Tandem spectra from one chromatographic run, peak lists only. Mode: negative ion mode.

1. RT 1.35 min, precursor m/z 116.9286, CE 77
Mass	INTENSITY
59.0139	8
73.0295	6
99.9259	289
100.9260	6
116.9287	1000

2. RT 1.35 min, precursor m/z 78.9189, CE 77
Mass	INTENSITY
45.1354	12
57.6196	13
61.6383	16
63.9625	37
73.7820	14
78.9189	1000

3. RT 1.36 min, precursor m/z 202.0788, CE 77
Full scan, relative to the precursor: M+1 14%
Mass	INTENSITY
49.7384	236
50.8698	245
54.0577	230
61.8570	270
85.7121	220
86.2034	211
87.7811	191
96.1924	200
97.2322	201
151.4414	255
158.9774	1000
171.0501	235
184.3594	195

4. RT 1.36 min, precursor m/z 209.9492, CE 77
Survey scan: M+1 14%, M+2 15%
Mass	INTENSITY
61.9884	1000
81.9532	23
124.9717	71
209.9492	274

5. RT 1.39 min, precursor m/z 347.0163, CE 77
Mass	INTENSITY
61.9884	72
74.9620	43
89.9492	32
92.9281	47
120.0569	76
135.0760	1000
144.9618	469
188.9516	336
193.0345	584
228.9441	41

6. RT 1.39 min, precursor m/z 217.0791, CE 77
Mass	INTENSITY
59.0139	266
61.9884	70
125.8926	28
135.0760	1000
150.0233	23
171.8856	41
174.9924	60

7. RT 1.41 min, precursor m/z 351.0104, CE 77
Mass	INTENSITY
59.0139	32
61.9884	172
79.9574	1000
80.9652	124
93.0347	464
94.9809	59
122.9759	684
140.9864	324
144.9625	74
146.9590	312
156.9964	27
181.0664	27
188.9516	91
190.9487	191
195.0450	155
198.9081	42
271.0763	26
272.0842	32
273.0920	90
289.0868	48

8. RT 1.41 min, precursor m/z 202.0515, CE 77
Mass	INTENSITY
71.4589	1000
73.5356	922
95.0068	891
180.3300	841

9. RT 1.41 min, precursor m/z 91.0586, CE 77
Mass	INTENSITY
40.5409	11
45.4463	11
59.0139	41
59.3013	15
59.6741	11
62.1791	11
67.2849	11
91.0586	1000

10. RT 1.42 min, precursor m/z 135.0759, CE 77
Mass	INTENSITY
61.9884	10
89.0428	17
106.0776	50
135.0760	1000

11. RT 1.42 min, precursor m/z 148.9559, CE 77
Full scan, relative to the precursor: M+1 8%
Mass	INTENSITY
41.9986	164
48.9920	147
49.0195	131
61.9884	1000
63.9927	855
79.9576	383
118.9081	610
121.0298	499
121.9922	132
122.9760	218
133.8250	115

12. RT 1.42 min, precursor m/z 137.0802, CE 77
Mass	INTENSITY
41.9986	102
61.9884	188
65.9986	78
66.0099	199
68.0041	46
76.9701	102
79.9575	266
93.0348	143
94.9807	227
109.9425	93
110.9393	64
110.9457	98
111.9376	1000
137.0803	889

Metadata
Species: Mus musculus
Acquired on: Thermo orbitrap exploris 240
Preparation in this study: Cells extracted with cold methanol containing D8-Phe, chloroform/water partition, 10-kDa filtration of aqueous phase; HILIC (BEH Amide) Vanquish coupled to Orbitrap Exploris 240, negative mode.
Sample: treatment: 13C-labelled BCAA (Leu, Ile, Val) tracer; time: 24 h; material: differentiated brown adipocytes; genotype: control (empty vector); chromatography: HILIC; ACQUITY UPLC BEH Amide (100 × 2.1mm, 1.7um)
Dataset: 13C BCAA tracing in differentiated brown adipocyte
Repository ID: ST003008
